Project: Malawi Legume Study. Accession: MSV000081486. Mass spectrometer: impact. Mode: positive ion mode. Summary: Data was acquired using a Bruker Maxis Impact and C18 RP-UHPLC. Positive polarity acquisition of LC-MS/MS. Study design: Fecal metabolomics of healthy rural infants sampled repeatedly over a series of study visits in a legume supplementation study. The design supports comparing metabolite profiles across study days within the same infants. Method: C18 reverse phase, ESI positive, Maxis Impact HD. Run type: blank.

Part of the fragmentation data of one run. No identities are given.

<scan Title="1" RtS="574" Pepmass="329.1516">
<mz>90.9759 95.0481 123.0882 124.0845 137.0543 148.0109 148.0876 153.1250 154.0879 159.9604 160.9699 165.1147 178.1046 183.0564 191.9012 197.0835 200.0868 213.0080 215.0681 237.1147 240.2763 253.0578 265.1097 269.0988 270.1396 283.1583 286.9898 295.2308</mz>
<intensity>100 7 12 7 8 9 7 10 8 7 7 15 11 10 7 7 7 9 9 11 12 7 7 8 13 25 9 9</intensity>
</scan>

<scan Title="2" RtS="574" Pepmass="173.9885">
<mz>107.9673 131.0598 136.1004 147.0765 148.0856 161.0919</mz>
<intensity>100 34 42 32 38 46</intensity>
</scan>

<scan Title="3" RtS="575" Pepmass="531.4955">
<mz>158.9658 170.0296 176.8732 184.8931 187.9985 190.0184 213.9797 216.9224 226.9534 235.9656 263.9579 268.8176 294.9458 295.1163 301.0175 317.8745 326.8907 342.0309 368.9496 375.8796 397.0055 402.9750 410.9955 436.9425 437.9390 506.2816 529.3867 531.4900</mz>
<intensity>6 5 3 5 4 4 3 5 51 6 7 3 3 3 3 3 3 3 3 3 3 4 3 3 3 4 7 100</intensity>
</scan>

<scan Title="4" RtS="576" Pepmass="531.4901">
<mz>81.0166 90.9759 158.9649 184.8902 188.0033 213.9879 223.9517 226.9552 229.9597 248.9985 263.9601 266.0429 280.9734 298.9434 317.8733 368.9565 403.0325 414.9586 436.9400 465.0338 482.9536 492.3089 520.2880 529.2025 529.3243 529.3694 529.6254 531.4917</mz>
<intensity>1 4 1 3 1 2 1 15 1 1 3 2 2 1 2 4 1 2 2 1 1 2 1 1 1 2 2 100</intensity>
</scan>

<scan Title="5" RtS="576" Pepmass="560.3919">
<mz>90.9818 120.9911 158.9645 176.9759 181.1185 185.8919 191.0149 206.1453 226.9540 243.9419 251.9058 259.0988 276.0412 295.9029 326.8757 327.8871 340.9857 341.0933 349.3642 362.7131 393.1726 399.2326 457.2795 474.9982 514.7501 515.3198 558.4144 560.3939</mz>
<intensity>34 24 30 21 26 21 34 26 36 22 28 24 21 23 38 23 24 22 43 21 26 22 22 26 21 54 26 100</intensity>
</scan>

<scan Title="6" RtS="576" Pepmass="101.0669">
<mz>83.0688 83.0856 101.0701</mz>
<intensity>2 9 100</intensity>
</scan>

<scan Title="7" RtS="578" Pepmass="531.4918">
<mz>90.9768 98.1025 120.9874 147.0157 158.9668 162.9849 170.0309 191.0630 195.9706 226.9536 233.0267 234.0255 265.9655 313.8949 331.9075 346.9427 357.2056 357.8705 368.9536 399.9287 429.1922 436.9364 455.9224 465.2404 473.2749 507.8585 529.4131 531.4910</mz>
<intensity>11 3 3 3 8 3 4 3 3 31 4 3 3 3 4 4 3 3 6 4 3 4 3 3 5 3 3 100</intensity>
</scan>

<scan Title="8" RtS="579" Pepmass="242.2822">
<mz>83.0870 85.1039 90.9748 107.9679 125.0335 158.9564 160.0864 175.0410 184.9833 185.0391 195.1005 195.9731 199.0732 225.1435 242.2847</mz>
<intensity>6 6 5 6 7 6 7 5 4 7 5 5 5 6 100</intensity>
</scan>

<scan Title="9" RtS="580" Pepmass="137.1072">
<mz>78.0293 81.0701 96.0540 96.0804 109.0725 116.0562 137.1091</mz>
<intensity>12 12 13 10 9 12 100</intensity>
</scan>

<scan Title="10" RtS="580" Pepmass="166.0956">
<mz>82.0663 83.0619 84.0266 84.0453 107.0602 121.0759 123.0234 124.0876 124.1395 125.0728 126.0726 148.0506 148.0871 149.0309 149.0923 166.0980</mz>
<intensity>2 3 1 3 4 1 1 71 1 4 1 1 2 1 5 100</intensity>
</scan>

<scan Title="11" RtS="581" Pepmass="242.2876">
<mz>85.1025 87.9767 90.9783 97.0737 104.0096 107.9294 107.9719 152.9563 161.9722 162.0874 175.0114 175.0377 184.8805 195.9643 201.1358 203.0919 213.9775 214.9760 226.1790 240.1513 242.2861</mz>
<intensity>12 12 6 7 7 14 11 11 6 7 8 6 12 8 12 6 6 5 7 7 100</intensity>
</scan>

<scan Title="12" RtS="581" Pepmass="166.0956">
<mz>83.0609 84.0461 107.0614 109.0741 123.0784 124.0502 124.0875 125.0844 126.0808 147.9471 148.0877 149.0899 149.1141 151.0140 166.0994</mz>
<intensity>5 6 5 1 2 2 92 11 1 2 5 2 2 3 100</intensity>
</scan>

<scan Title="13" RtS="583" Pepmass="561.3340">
<mz>90.9757 101.0596 148.0095 158.9641 168.0377 169.0613 178.9782 226.9511 231.0078 235.9663 257.9902 299.3488 310.3166 324.9513 346.9638 349.1585 408.9424 411.9568 415.0090 427.2231 515.3338 558.2094 558.3097 559.0483 559.3331 559.3862 559.5214 561.3271</mz>
<intensity>11 7 9 9 12 6 7 29 6 7 6 6 9 7 10 6 6 6 12 8 9 7 7 7 12 100 60 57</intensity>
</scan>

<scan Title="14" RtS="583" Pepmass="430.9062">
<mz>90.9767 148.0150 158.9648 170.0312 179.0993 183.0563 184.8904 207.0562 226.1174 226.9525 227.9513 228.9310 235.0257 250.8813 304.9799 316.9764 320.8672 362.9350 363.1294 365.2393 371.1782 393.1718 398.9874 427.2411 428.2188 428.3108 429.2106 429.3026</mz>
<intensity>53 9 43 5 6 7 14 8 6 100 12 7 6 8 6 14 6 13 6 6 6 7 9 7 7 19 14 37</intensity>
</scan>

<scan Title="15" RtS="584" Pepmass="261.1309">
<mz>90.9787 121.0789 125.0310 126.0275 148.0132 158.9593 163.1196 216.0009 218.1279 232.1555 233.0762 234.1227 234.1806 261.1306</mz>
<intensity>21 3 4 12 10 7 5 4 5 4 3 3 8 100</intensity>
</scan>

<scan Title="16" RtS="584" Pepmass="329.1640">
<mz>90.9747 91.9758 138.0595 147.0952 148.0113 158.9652 162.8804 162.9078 162.9985 179.9743 181.0870 183.0658 186.0737 187.2236 190.9007 191.0196 191.0898 195.0182 195.9686 207.1173 210.9093 225.1109 259.0662 259.9875 262.0795 283.1262 327.1416 327.1785</mz>
<intensity>100 23 14 17 45 38 13 11 16 17 12 15 14 19 17 19 16 18 16 25 12 14 13 12 14 14 46 39</intensity>
</scan>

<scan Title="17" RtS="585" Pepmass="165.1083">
<mz>83.0611 85.0399 107.0111 107.0617 109.0793 123.0865 124.0868 125.0300 125.0715 125.0914 126.0738 147.1003 147.9715 148.0055 148.0869 149.0697</mz>
<intensity>3 3 2 9 3 4 100 3 4 5 2 2 2 2 10 2</intensity>
</scan>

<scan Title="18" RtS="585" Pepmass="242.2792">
<mz>87.9756 90.9772 106.9485 152.9675 158.9616 175.0343 177.1018 195.9754 197.1071 213.9840 225.0944</mz>
<intensity>33 100 37 32 35 65 34 25 20 22 29</intensity>
</scan>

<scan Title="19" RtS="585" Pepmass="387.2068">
<mz>80.9485 87.9775 137.0568 148.0130 150.9490 152.0059 163.0512 166.1318 168.0380 169.0310 184.9864 185.0769 191.0172 204.0755 216.9216 218.9216 241.0438 252.8754 295.1993 298.9942 339.3160 342.0016 359.1678 368.1331 385.1840 385.2130 385.2548 387.2012</mz>
<intensity>9 6 5 6 10 8 7 7 10 17 6 6 10 6 10 13 10 12 5 5 8 7 6 5 13 14 49 100</intensity>
</scan>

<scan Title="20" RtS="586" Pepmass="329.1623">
<mz>87.9778 90.9768 124.0870 125.0770 132.9843 139.0688 155.0677 158.9400 158.9645 165.0450 183.0581 184.8940 189.0545 190.9183 191.0188 191.9022 195.9740 207.1014 207.1232 213.1032 231.1257 261.0728 261.1029 268.1165 283.1516 327.1489 327.2635 329.1592</mz>
<intensity>7 28 11 7 5 6 5 10 11 5 5 7 5 10 11 7 10 9 15 7 12 5 7 8 22 5 5 100</intensity>
</scan>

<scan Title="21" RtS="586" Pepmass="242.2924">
<mz>90.9744 105.0069 107.9684 135.0548 152.9655 157.0038 171.0922 172.9844 173.9885 174.9355 175.0341 175.9577 184.8873 195.9695 197.1494 198.0827 202.0586 202.9714 215.1270</mz>
<intensity>51 27 92 20 17 26 19 33 84 32 42 36 26 100 17 32 19 23 31</intensity>
</scan>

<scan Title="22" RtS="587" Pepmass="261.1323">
<mz>90.9758 125.9814 126.0276 148.0104 149.0556 158.9508 175.0134 191.1492 192.0184 220.1883 224.1764 243.1385 248.1278 261.1331</mz>
<intensity>21 5 40 7 6 6 6 4 7 6 10 8 7 100</intensity>
</scan>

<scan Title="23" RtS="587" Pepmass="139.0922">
<mz>97.0410 98.0972 113.0709 121.0778</mz>
<intensity>57 100 63 73</intensity>
</scan>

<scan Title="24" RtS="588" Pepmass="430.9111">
<mz>80.9444 109.8819 122.9368 125.0519 138.1526 147.0194 149.0279 158.9641 181.0144 184.8951 224.0767 226.9527 235.0125 258.0074 266.0468 295.8919 296.9002 315.9733 361.0383 361.1321 372.1664 376.2310 386.1227 397.2162 428.3127 428.9808 429.2015 429.2943</mz>
<intensity>5 6 6 5 8 6 6 19 5 11 7 100 7 6 5 5 5 9 6 6 6 6 5 6 18 5 6 38</intensity>
</scan>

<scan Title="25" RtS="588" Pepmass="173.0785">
<mz>130.0657 132.0353 149.0731 159.1110 173.0793</mz>
<intensity>12 3 6 5 100</intensity>
</scan>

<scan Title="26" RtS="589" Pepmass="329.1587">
<mz>90.9773 91.9728 107.9673 124.0881 148.0099 149.0591 158.9669 159.9540 179.0934 181.0829 187.1471 189.1182 190.8973 195.9640 200.9801 207.1243 223.9620 226.1175 242.0004 245.0215 258.9939 268.1264 270.2096 283.1495 289.1534 290.1492 303.9617 327.2358</mz>
<intensity>66 23 27 39 16 16 53 24 20 17 16 16 35 22 30 100 22 16 20 25 30 16 18 17 17 16 16 31</intensity>
</scan>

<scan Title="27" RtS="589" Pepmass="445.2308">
<mz>137.0623 158.9657 163.0063 170.0319 190.0211 191.0097 195.9691 205.1421 206.0392 210.0819 226.9623 233.0213 234.0227 243.0042 263.9611 283.9842 291.9254 303.9427 331.9461 332.0325 341.3303 383.1490 399.2415 403.2020 442.7307 443.2915 443.3337 443.3771</mz>
<intensity>12 40 11 12 18 13 22 12 12 15 34 22 16 12 39 12 11 12 22 11 11 11 31 11 17 27 100 16</intensity>
</scan>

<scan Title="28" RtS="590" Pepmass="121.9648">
<mz>120.0859 121.9676</mz>
<intensity>11 100</intensity>
</scan>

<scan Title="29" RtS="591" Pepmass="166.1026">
<mz>81.0428 82.0263 83.0598 84.0423 97.0755 107.0610 107.0797 108.0639 123.0888 123.9761 124.0872 125.0686 125.0864 126.0861 136.1009 137.1054 147.0910 148.0871 149.0922 149.1286</mz>
<intensity>3 2 2 5 2 8 3 2 2 3 100 14 7 2 1 2 3 5 2 2</intensity>
</scan>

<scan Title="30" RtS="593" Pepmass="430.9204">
<mz>90.9759 106.9648 123.0429 123.0857 134.0440 144.9827 148.0096 155.9627 158.9638 162.9961 184.8938 219.9290 226.9539 227.9524 233.0737 259.8902 289.9555 300.9675 315.1747 327.0610 348.2516 362.9308 391.1764 428.3080 428.3690 429.2459 429.2819 429.3808</mz>
<intensity>56 7 8 5 12 6 5 5 38 8 10 6 100 6 6 5 5 7 5 11 9 12 7 29 6 15 49 6</intensity>
</scan>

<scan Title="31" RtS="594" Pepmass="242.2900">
<mz>86.1032 86.9951 90.9757 107.9680 109.1028 148.0856 162.0717 173.9894 184.8838 188.1161 195.9748 203.1387 213.9845 214.9968 227.0449</mz>
<intensity>32 38 33 100 17 17 17 26 21 29 68 22 35 20 28</intensity>
</scan>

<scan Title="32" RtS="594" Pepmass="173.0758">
<mz>130.0625 131.0613 145.0558 173.0779</mz>
<intensity>22 6 8 100</intensity>
</scan>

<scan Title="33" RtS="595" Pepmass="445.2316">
<mz>105.0057 138.0518 167.0778 170.0265 176.0346 177.0886 190.0184 191.0704 195.9747 203.0642 213.9838 226.9444 233.0262 263.9574 280.1895 297.1368 309.0063 311.1066 319.0082 331.9535 332.9428 341.1814 379.3169 399.2177 400.9321 442.3313 443.2970 443.3352</mz>
<intensity>10 10 14 10 17 13 13 11 14 12 12 16 21 40 11 12 10 11 14 19 13 13 14 15 12 17 49 100</intensity>
</scan>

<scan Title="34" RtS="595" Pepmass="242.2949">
<mz>85.0042 85.0979 95.0866 106.9487 161.0867 163.0975 172.9832 173.0211 173.9889 184.9834 185.0702 195.9697 202.1050 211.0972 213.9831 224.1042</mz>
<intensity>35 41 61 41 65 43 48 57 63 37 57 59 43 41 100 41</intensity>
</scan>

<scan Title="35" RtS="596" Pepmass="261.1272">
<mz>90.9783 91.9820 126.0257 137.1074 139.0002 148.0177 158.9678 162.0989 177.0911 189.0946 201.1324 218.1434 244.0312</mz>
<intensity>100 20 61 22 17 19 36 20 26 35 14 27 17</intensity>
</scan>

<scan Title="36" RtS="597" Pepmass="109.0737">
<mz>107.9648 108.0535 108.0847 109.0760</mz>
<intensity>9 4 8 100</intensity>
</scan>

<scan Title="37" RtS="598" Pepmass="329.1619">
<mz>90.9773 101.0689 104.9965 119.0871 125.1290 139.0694 147.0018 148.9844 151.9785 158.9658 162.9078 190.0157 190.9741 195.9686 207.1289 208.1089 239.0833 255.1182 256.1833 263.9542 271.1645 271.1895 283.1566 295.2064 314.0542 327.1119 327.1761 329.1584</mz>
<intensity>48 8 12 6 5 6 5 6 6 16 5 5 5 5 5 5 7 10 6 5 7 7 9 5 6 5 5 100</intensity>
</scan>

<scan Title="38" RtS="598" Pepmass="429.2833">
<mz>90.9783 123.0171 147.0056 148.9860 158.9643 175.1420 190.0214 190.9018 190.9724 191.0238 208.0956 216.9177 222.9812 225.1091 226.9548 240.9755 259.0495 270.8337 294.9686 358.9488 359.0506 359.2307 360.0750 362.9277 389.0245 427.2230 427.3054 429.2819</mz>
<intensity>31 9 8 7 26 7 17 7 7 9 7 9 8 9 100 7 7 8 7 7 9 7 7 11 8 21 98 57</intensity>
</scan>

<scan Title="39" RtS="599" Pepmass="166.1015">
<mz>81.0423 83.0586 84.0422 107.0574 108.0050 108.0828 123.0920 124.0867 125.0906 125.8657 126.0742 127.0107 135.0524 135.0935 136.0762 138.0863 148.0887 149.0866 150.0887 151.0108 152.0058 166.0978</mz>
<intensity>3 4 4 1 1 1 1 81 8 1 2 1 1 1 1 2 4 1 1 2 1 100</intensity>
</scan>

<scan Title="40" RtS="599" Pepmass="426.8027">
<mz>87.9787 90.9767 101.0695 103.9372 123.0430 139.1160 162.9981 170.9765 171.0709 173.0771 177.0536 179.1098 182.1515 190.0162 195.9804 200.1985 207.1009 214.9985 221.1493 226.9552 253.0928 255.1145 271.1572 298.9762 359.1359 360.9740 366.1435 425.2908</mz>
<intensity>32 51 36 36 51 26 47 35 42 29 28 26 24 37 47 27 35 37 36 99 28 35 35 33 44 29 26 100</intensity>
</scan>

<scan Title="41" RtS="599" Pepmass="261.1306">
<mz>90.9768 107.9671 121.0870 124.0861 126.0265 148.0012 158.9667 192.0893 212.8813 243.8811 256.8535 261.1329</mz>
<intensity>12 4 4 5 14 5 5 3 4 3 4 100</intensity>
</scan>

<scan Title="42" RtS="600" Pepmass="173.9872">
<mz>90.9710 96.0460 132.9966 133.9830 135.0549 158.0711</mz>
<intensity>100 72 59 55 79 62</intensity>
</scan>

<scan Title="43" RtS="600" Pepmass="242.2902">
<mz>85.1010 87.9778 90.9802 107.9686 113.1027 159.0629 160.1054 177.0604 179.9774 195.9707 196.9677 198.9590 210.0879 213.9801 215.1207 220.9851 228.1323</mz>
<intensity>60 56 62 100 21 30 28 36 19 69 22 19 26 20 37 27 20</intensity>
</scan>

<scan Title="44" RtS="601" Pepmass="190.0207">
<mz>87.9782 104.0076 104.0455 105.0031 120.9911 121.9702 122.0705 122.9807 130.0086 131.0533 132.0642 145.0524 147.0006 147.0170 147.0443 148.0094 148.0568 148.0918 172.0367 172.0834 173.1134 176.1025 190.0181</mz>
<intensity>49 100 6 39 7 6 6 7 8 5 6 6 12 35 7 17 7 15 6 6 13 6 13</intensity>
</scan>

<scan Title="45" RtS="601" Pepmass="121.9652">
<mz>79.0547 82.0651 106.0641 121.9659</mz>
<intensity>9 10 10 100</intensity>
</scan>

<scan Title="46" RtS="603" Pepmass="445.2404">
<mz>90.9797 123.0387 140.9707 152.9729 166.0599 170.0316 179.0703 195.0971 195.9672 226.9524 229.0334 233.0316 263.9620 294.8607 303.0770 309.1240 312.0482 331.8918 331.9522 337.1087 341.1951 385.8911 399.2384 400.2351 407.0804 443.2499 443.3362 445.2434</mz>
<intensity>4 4 8 9 6 8 4 6 4 4 4 6 5 4 6 8 4 4 17 5 6 5 10 7 5 6 39 100</intensity>
</scan>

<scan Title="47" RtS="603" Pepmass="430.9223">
<mz>90.9742 158.9626 162.9732 168.9975 185.0754 190.0214 197.1127 218.9255 226.8864 226.9539 231.0570 266.1113 286.0070 287.1333 297.0667 303.9597 317.9701 351.0093 362.9284 363.0593 365.1787 385.9626 397.1115 428.2766 428.3063 428.3502 429.2273 429.2946</mz>
<intensity>17 17 5 4 4 10 4 9 4 100 4 5 5 4 4 5 5 4 9 4 6 4 4 7 22 5 7 26</intensity>
</scan>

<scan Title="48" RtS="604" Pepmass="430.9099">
<mz>87.0436 90.9768 92.9782 132.9871 135.0015 152.0036 158.9654 160.9705 170.0407 184.8862 191.1078 193.0423 213.9125 216.9170 226.0196 226.9520 271.0873 283.1330 293.0894 295.8954 303.9487 362.9471 364.1092 375.2078 428.2459 428.3161 429.2017 429.2898</mz>
<intensity>4 38 4 4 4 5 30 6 7 4 4 5 6 7 4 100 5 4 8 6 6 7 6 4 4 16 8 32</intensity>
</scan>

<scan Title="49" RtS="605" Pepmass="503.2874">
<mz>80.9464 140.1866 148.0101 169.0837 170.0314 198.0270 209.0831 226.9409 233.0305 234.0145 251.1673 252.8776 254.1079 265.0134 295.9250 296.1471 319.0067 325.1883 337.6619 338.1056 369.0071 387.2594 457.1648 457.2870 501.2387 501.3223 501.3493 503.2864</mz>
<intensity>5 7 5 5 5 14 6 5 10 6 8 5 5 6 5 5 5 6 7 6 6 5 5 9 6 19 19 100</intensity>
</scan>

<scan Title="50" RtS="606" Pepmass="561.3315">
<mz>134.9971 155.9689 158.9619 198.0641 198.9887 226.9512 233.0280 235.9429 244.8399 261.0092 290.0319 295.8979 297.0970 342.9189 343.1021 346.9832 378.1534 394.8847 414.9629 423.2106 430.0930 492.2285 516.3137 557.4781 559.2861 559.3797 559.5220 561.3237</mz>
<intensity>6 6 8 10 4 17 7 6 6 5 6 7 5 5 5 5 5 6 4 7 5 5 6 5 7 77 30 100</intensity>
</scan>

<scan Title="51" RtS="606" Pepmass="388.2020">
<mz>82.0277 82.9396 87.9759 123.0159 132.9863 147.0169 148.0127 152.0040 158.9619 168.0363 169.0345 172.0129 181.1148 193.9833 214.9894 238.9770 248.0461 252.8751 312.1552 320.1171 341.0267 341.1953 342.0233 342.6695 351.0796 371.2316 386.2982 388.2042</mz>
<intensity>28 30 24 23 31 24 26 47 24 63 88 24 27 27 24 24 24 23 30 26 34 73 27 27 29 30 58 100</intensity>
</scan>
